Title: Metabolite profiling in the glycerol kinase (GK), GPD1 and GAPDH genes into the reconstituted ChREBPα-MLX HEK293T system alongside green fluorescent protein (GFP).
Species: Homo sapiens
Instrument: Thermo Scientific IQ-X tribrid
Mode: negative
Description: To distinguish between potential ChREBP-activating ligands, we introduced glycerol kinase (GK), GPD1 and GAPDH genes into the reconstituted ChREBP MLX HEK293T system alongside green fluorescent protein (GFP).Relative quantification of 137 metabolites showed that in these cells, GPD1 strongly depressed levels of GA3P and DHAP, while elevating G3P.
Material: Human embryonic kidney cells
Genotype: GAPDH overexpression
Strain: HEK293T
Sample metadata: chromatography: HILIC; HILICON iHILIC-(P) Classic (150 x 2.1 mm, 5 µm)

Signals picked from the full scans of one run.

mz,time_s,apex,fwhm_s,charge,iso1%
218.049,386,4.1e5,6,1,10
269.014,386,4.0e5,6,-,-
129.019,386,3.7e5,6,-,-
134.895,386,3.6e5,6,-,-
408.162,386,3.2e5,6,1,16
157.062,386,2.6e5,9,-,-
154.087,386,2.3e5,6,-,-
152.996,386,2.3e5,6,-,-
253.999,386,2.2e5,6,1,8
144.030,386,2.1e5,6,-,-
161.057,386,2.1e5,6,-,-
74.025,386,2.0e5,6,-,-
180.066,387,6.3e6,7,-,-
139.984,389,5.9e5,7,-,-
94.981,389,5.9e5,7,-,-
130.087,392,2.5e5,10,-,-
195.051,393,9.5e6,8,1,7
385.116,393,1.2e6,9,1,13
384.119,393,3.2e5,9,-,-
114.056,395,1.7e6,6,1,10
176.056,396,8.4e5,7,1,6
101.024,396,3.7e5,12,1,4
158.046,396,2.5e5,7,1,6
130.051,396,2.2e5,9,1,4
181.071,398,9.1e6,9,1,6
308.098,398,3.5e6,6,1,12
114.056,398,3.3e6,15,1,5
165.019,398,2.2e6,7,1,8
217.048,398,1.8e6,14,-,-
94.980,398,1.7e6,7,-,-
280.104,398,1.4e6,7,1,11
165.040,398,1.3e6,6,1,5
96.970,398,1.0e6,12,-,-
121.029,398,7.8e5,7,1,8
355.105,398,6.0e5,6,1,14
160.061,398,5.8e5,7,1,6
219.045,398,5.7e5,14,1,5
87.009,398,4.9e5,6,-,-
116.072,398,4.4e5,26,1,5
76.970,398,4.2e5,6,-,-
216.051,398,3.9e5,9,1,10
130.087,398,3.4e5,17,-,-
89.027,398,2.5e5,16,-,-
89.026,398,2.5e5,20,-,-
290.088,398,2.1e5,6,1,10
371.136,399,1.5e6,9,1,13
235.021,399,4.2e5,8,1,7
370.140,399,3.8e5,9,-,-
205.071,399,2.6e5,14,-,-
94.980,401,9.7e5,29,-,-
96.970,401,4.3e5,6,-,-
102.056,401,2.9e5,9,1,4
195.051,409,2.8e6,8,1,6
282.065,409,2.7e5,9,1,10
293.081,409,2.3e5,8,1,11
215.033,410,9.2e5,6,1,6
124.007,415,2.6e7,6,1,0
249.022,415,2.3e6,7,1,3
749.080,415,4.3e5,7,1,18
499.051,416,1.1e6,7,1,11
79.957,416,9.6e5,7,-,-
125.011,416,5.5e5,9,-,-
624.065,416,4.2e5,7,1,15
124.007,418,2.0e7,7,1,0
74.025,419,9.5e5,6,1,2
118.051,421,1.3e7,9,1,0
119.054,421,5.8e5,9,1,1
195.051,422,3.3e6,7,1,6
74.025,422,1.1e6,10,1,2
298.114,422,6.0e5,9,1,11
383.100,422,5.4e5,7,1,15
173.045,422,3.3e5,9,1,6
231.098,424,5.3e5,9,1,9
245.043,425,2.0e5,9,1,7
118.051,427,3.0e6,8,-,-
215.033,428,2.3e6,17,1,6
367.105,430,5.0e5,14,1,15
113.024,430,2.6e5,17,1,6
307.114,431,1.3e6,8,1,12
270.065,431,8.3e5,8,1,8
150.023,431,2.8e5,8,1,4
179.056,431,2.2e5,15,1,6
187.072,433,3.8e5,8,1,7
236.077,434,6.9e5,11,1,10
168.043,434,6.3e5,11,1,4
253.050,434,5.0e5,6,1,7
191.056,434,3.9e5,12,1,7
89.024,436,3.5e6,9,-,-
130.051,436,8.6e5,9,1,5
256.076,436,2.1e5,7,-,-
88.040,437,9.0e6,6,1,0
286.060,437,6.3e6,9,1,9
166.018,437,1.0e6,9,1,4
116.035,437,7.8e5,7,1,4
76.970,437,3.9e5,6,-,-
94.981,439,1.6e6,19,-,-
88.040,440,2.8e7,10,1,0
154.062,440,5.4e6,7,1,6
664.117,440,1.5e6,7,1,25
114.056,440,1.4e6,37,-,-
89.044,440,1.1e6,10,1,1
96.970,440,4.7e5,18,-,-
101.024,440,4.1e5,9,1,5
74.025,440,3.6e5,12,-,-
112.986,440,2.9e5,34,-,-
147.030,440,2.7e5,18,-,-
90.028,440,2.3e5,21,-,-
161.045,442,7.0e6,9,1,6
218.067,442,4.5e6,9,1,8
99.045,442,1.1e6,6,1,6
131.035,442,5.6e5,9,1,5
130.062,445,7.5e6,9,1,4
152.002,445,9.4e5,9,1,3
387.165,446,3.1e6,6,1,13
171.006,448,5.2e6,9,1,3
108.012,448,2.5e6,7,1,2
318.096,448,1.4e6,7,1,9
365.115,448,1.0e6,6,1,12
78.959,448,8.8e5,7,-,-
346.056,448,8.8e5,9,1,10
110.985,448,8.0e5,7,-,-
256.095,448,6.8e5,9,1,7
197.022,448,5.5e5,9,1,5
242.080,448,4.4e5,7,1,7
299.101,448,2.6e5,9,1,10
292.072,448,2.1e5,7,1,8
428.109,448,2.1e5,6,1,12
175.025,449,3.8e5,6,1,7
71.014,449,2.8e5,7,-,-
306.076,451,1.4e6,12,1,10
188.056,452,6.5e6,9,1,7
403.148,452,3.0e5,9,1,14
124.007,454,5.4e5,6,-,-
170.046,454,3.9e5,9,1,7
231.062,455,2.9e6,7,1,9
113.036,455,3.0e5,7,-,-
145.062,456,2.6e7,7,1,5
128.035,456,1.1e7,9,1,5
102.056,456,5.7e6,9,1,5
127.051,456,3.8e6,9,1,5
131.046,456,1.0e6,9,1,5
109.041,456,4.6e5,7,1,6
331.055,456,4.0e5,9,1,10
76.970,456,3.5e5,6,-,-
146.046,458,5.7e7,9,1,6
89.024,458,7.6e6,12,1,0
112.052,458,5.9e5,26,-,-
112.986,458,3.4e5,7,1,3
74.025,458,3.1e5,9,-,-
261.073,459,4.8e6,7,1,10
302.099,459,8.4e5,6,1,13
192.033,459,7.8e5,6,1,6
243.062,459,3.8e5,7,1,15
120.012,459,3.7e5,6,-,-
200.056,459,3.7e5,7,1,11
267.072,459,2.6e5,10,1,14
90.028,459,2.2e5,10,-,-
89.024,461,6.7e6,7,1,0
809.155,461,5.3e5,7,1,32
76.970,461,3.3e5,6,-,-
662.101,462,3.1e6,9,1,26
540.053,462,2.5e6,9,1,18
147.030,462,3.8e5,9,1,6
121.041,468,7.7e5,15,1,5
76.970,468,2.4e5,9,-,-
174.040,470,3.1e7,10,1,7
88.040,470,4.7e6,9,1,3
132.030,470,3.0e6,9,1,5
114.020,470,2.4e6,9,1,4
130.051,470,2.1e6,12,1,5
156.030,470,7.3e5,9,1,6
115.004,470,7.1e5,9,1,3
74.025,470,4.4e5,4,-,-
89.024,471,5.7e6,7,-,-
102.056,471,1.7e6,7,1,5
160.061,471,4.5e5,7,1,7
272.054,471,3.8e5,7,1,8
104.035,473,6.9e5,7,1,3
273.038,474,6.9e5,7,1,8
321.130,474,3.0e5,7,1,12
112.040,476,5.7e6,8,1,5
190.018,476,6.3e5,14,1,13
87.009,476,4.5e5,6,1,3
154.027,476,4.4e5,8,1,2
175.025,476,3.8e5,8,1,6
78.959,476,3.6e5,6,-,-
194.013,477,1.3e6,6,1,5
96.970,480,6.7e6,11,1,0
95.962,480,2.7e5,11,1,13
214.048,482,3.3e6,9,1,5
182.059,482,1.8e6,11,1,5
244.059,482,1.6e6,11,1,6
78.959,482,1.2e6,8,-,-
280.035,482,8.8e5,8,1,5
168.043,482,7.9e5,9,1,4
122.985,482,5.6e5,11,1,2
225.064,482,4.0e5,9,1,6
548.190,482,3.2e5,6,1,17
152.012,482,2.1e5,11,1,3
78.959,485,1.7e6,12,-,-
354.072,485,4.2e5,8,1,8
171.006,486,9.5e6,8,1,4
117.019,486,1.1e6,11,1,5
362.031,486,4.7e5,8,1,10
343.020,488,1.7e6,6,1,7
117.019,488,1.3e6,12,1,4
147.030,489,1.4e6,8,1,5
129.019,489,3.7e5,8,1,5
303.053,489,3.0e5,6,-,-
323.028,492,2.0e5,9,1,10
145.014,494,3.8e6,11,1,5
96.970,494,2.2e6,9,-,-
258.038,494,3.3e5,8,1,6
315.012,495,2.1e5,8,1,8
168.991,497,3.0e6,8,1,3
101.024,497,2.6e6,11,1,4
338.988,497,2.1e6,8,1,7
167.002,497,4.9e5,8,1,5
76.970,497,2.4e5,5,-,-
89.024,498,6.3e6,9,1,3
94.981,498,9.1e5,9,1,1
74.025,498,5.3e5,6,1,2
111.020,498,2.1e5,7,-,-
121.041,498,2.0e5,29,-,-
606.073,500,2.6e7,7,1,20
78.959,500,8.0e6,4,-,-
302.533,500,3.8e6,7,2,20
88.040,500,1.4e6,12,1,3
112.052,500,6.4e5,7,-,-
817.109,500,4.2e5,6,1,26
202.072,500,3.4e5,9,1,9
210.028,501,7.4e6,9,1,5
192.018,501,1.4e6,9,1,4
120.981,501,5.5e5,10,-,-
421.064,503,1.7e6,7,1,9
289.995,503,4.6e5,7,1,4
632.099,503,4.6e5,7,1,16
78.959,504,5.4e6,7,-,-
273.038,506,3.1e5,9,1,7
613.139,509,5.5e5,8,1,23
229.012,509,4.0e5,8,1,5
96.970,512,1.2e7,12,1,0
467.091,512,2.4e5,8,1,18
194.946,514,7.0e6,9,1,0
176.936,514,4.7e6,9,1,0
292.923,514,8.7e5,9,1,1
78.959,515,3.6e6,9,-,-
277.033,515,3.9e5,9,1,7
523.998,515,2.5e5,8,1,10
133.014,517,1.2e7,9,1,4
179.056,517,6.1e6,9,1,6
426.022,517,3.6e6,8,1,12
275.021,517,2.8e6,7,1,9
115.004,517,2.4e6,9,1,4
333.059,517,6.1e5,8,1,10
161.045,517,3.0e5,9,1,6
222.062,517,2.1e5,9,1,7
274.025,518,7.4e5,7,-,-
78.959,523,8.1e5,6,-,-
196.895,523,2.7e5,8,-,-
152.986,523,2.2e5,6,-,-
203.067,523,2.0e5,8,1,8
246.062,527,4.1e5,12,1,11
96.970,529,2.9e6,11,-,-
259.022,529,1.3e6,8,1,6
134.047,530,4.1e5,11,1,5
189.051,534,9.5e5,9,1,6
221.060,535,1.0e7,6,1,7
89.024,535,4.2e6,14,1,0
134.028,535,5.9e5,6,1,4
120.012,535,3.2e5,6,-,-
319.037,535,3.2e5,8,1,7
308.098,537,2.3e5,6,1,12
78.959,538,7.0e5,8,-,-
168.991,540,1.9e6,11,1,3
78.959,541,8.7e5,9,-,-
338.988,541,4.6e5,6,1,8
565.047,544,5.1e6,8,1,17
89.024,544,4.7e6,17,1,3
112.052,544,9.9e5,33,1,4
94.981,544,9.9e5,25,1,1
74.025,544,2.8e5,52,-,-
175.036,546,1.0e6,8,1,5
132.030,546,9.9e5,8,1,4
289.033,546,2.9e5,8,1,8
480.981,546,2.3e5,6,1,12
168.981,548,1.1e6,8,1,3
94.981,554,8.8e5,27,-,-
76.970,554,2.2e5,37,-,-
112.986,554,2.1e5,34,-,-
362.050,554,2.1e5,6,1,10
96.970,557,1.5e6,25,-,-
133.014,557,6.0e5,6,-,-
402.994,559,1.3e6,9,1,10
272.000,559,1.3e6,9,1,6
78.959,559,4.3e5,9,-,-
425.080,560,9.0e5,9,1,14
195.008,562,1.2e6,6,1,4
259.022,562,1.1e6,9,1,7
88.040,562,4.2e5,59,-,-
241.059,563,2.9e5,8,1,7
317.099,563,2.1e5,6,1,11
505.987,567,7.1e6,9,1,12
263.475,567,4.7e6,8,2,25
89.024,567,3.7e6,25,-,-
527.957,567,3.4e6,9,1,29
78.959,567,1.6e6,8,-,-
516.972,567,1.4e6,8,2,38
426.022,567,1.3e6,8,1,11
134.047,567,8.1e5,8,1,5
284.978,567,7.1e5,8,2,25
264.474,567,6.8e5,8,1,4
528.458,567,3.6e5,8,1,28
570.963,567,2.6e5,9,1,24
781.455,567,2.2e5,8,2,57
392.903,567,2.2e5,8,1,18
303.083,571,3.4e6,8,1,12
184.985,573,1.9e6,8,1,3
285.073,573,1.6e6,8,1,11
489.076,573,1.1e6,6,1,16
96.970,574,8.4e5,12,-,-
94.981,574,6.4e5,8,-,-
96.960,574,4.4e5,5,-,-
205.035,574,3.9e5,6,1,7
236.023,574,2.1e5,6,1,7
401.050,576,1.7e6,6,1,13
282.953,576,6.5e5,6,1,4
154.965,576,2.0e5,6,-,-
96.960,580,6.3e6,8,1,0
89.024,580,1.8e6,6,-,-
96.960,582,1.1e7,9,1,0
194.927,582,6.6e6,8,1,0
588.074,582,3.7e5,8,1,18
79.957,582,2.6e5,8,-,-
402.011,582,2.2e5,8,-,-
173.009,590,8.0e6,8,1,7
129.019,590,6.0e6,8,1,5
85.029,590,2.6e6,8,1,4
261.073,590,1.4e6,8,1,10
611.144,593,2.3e7,8,1,24
305.068,593,1.2e7,8,2,24
306.067,593,9.9e5,6,2,24
96.970,593,7.4e5,18,-,-
247.057,593,6.4e5,8,1,8
78.959,593,5.6e5,4,-,-
229.046,593,4.3e5,9,1,8
166.975,593,3.2e5,6,-,-
88.040,593,2.9e5,297,-,-
649.099,593,2.8e5,11,1,24
272.089,593,2.4e5,6,1,9
112.986,593,2.2e5,37,-,-
371.538,597,2.3e5,8,2,23
191.027,597,2.0e5,12,-,-
191.019,599,2.8e7,12,1,7
111.009,600,7.2e6,9,1,5
87.009,600,7.9e5,9,1,3
212.989,600,4.2e5,8,1,10
294.993,600,3.2e5,14,1,6
85.029,600,2.9e5,9,-,-
535.084,607,4.1e5,8,2,41
482.960,608,2.1e6,9,1,11
504.930,608,6.4e5,11,1,22
251.962,608,6.1e5,8,2,18
442.016,608,2.6e5,9,1,10
402.994,608,2.2e5,8,1,10
78.959,610,2.5e5,36,-,-
89.024,611,2.8e6,6,-,-
604.069,611,4.2e5,8,1,19
94.981,616,8.2e5,6,-,-
94.981,621,9.2e5,11,-,-
117.019,624,5.5e5,8,1,4
338.988,628,3.8e6,9,1,7
173.009,628,9.6e5,11,1,6
481.977,628,6.8e5,8,1,11
96.970,628,6.0e5,50,-,-
168.991,628,5.6e5,8,1,3
251.470,628,3.3e5,8,2,19
204.033,633,5.9e5,11,1,7
248.023,633,5.1e5,11,1,7
368.999,638,2.4e5,10,1,8
422.087,638,2.1e5,8,1,18
89.024,643,3.1e6,39,-,-
94.981,643,9.9e5,21,-,-
579.026,644,8.4e5,8,1,16
89.024,652,3.2e6,17,-,-
521.982,655,1.1e6,8,1,12
543.952,657,5.3e5,8,1,24
271.472,657,2.3e5,8,2,23
89.024,668,3.2e6,18,-,-
96.970,668,4.8e5,50,-,-
194.905,670,3.3e5,31,-,-
248.973,671,2.3e5,16,-,-
94.981,688,9.5e5,8,-,-
89.024,693,2.7e6,17,-,-
114.056,694,2.1e5,8,-,-
320.062,697,1.0e7,11,1,12
302.051,697,7.4e6,11,1,12
240.051,697,1.2e6,11,1,9
159.527,697,4.7e5,9,2,12
111.009,697,2.5e5,11,1,5
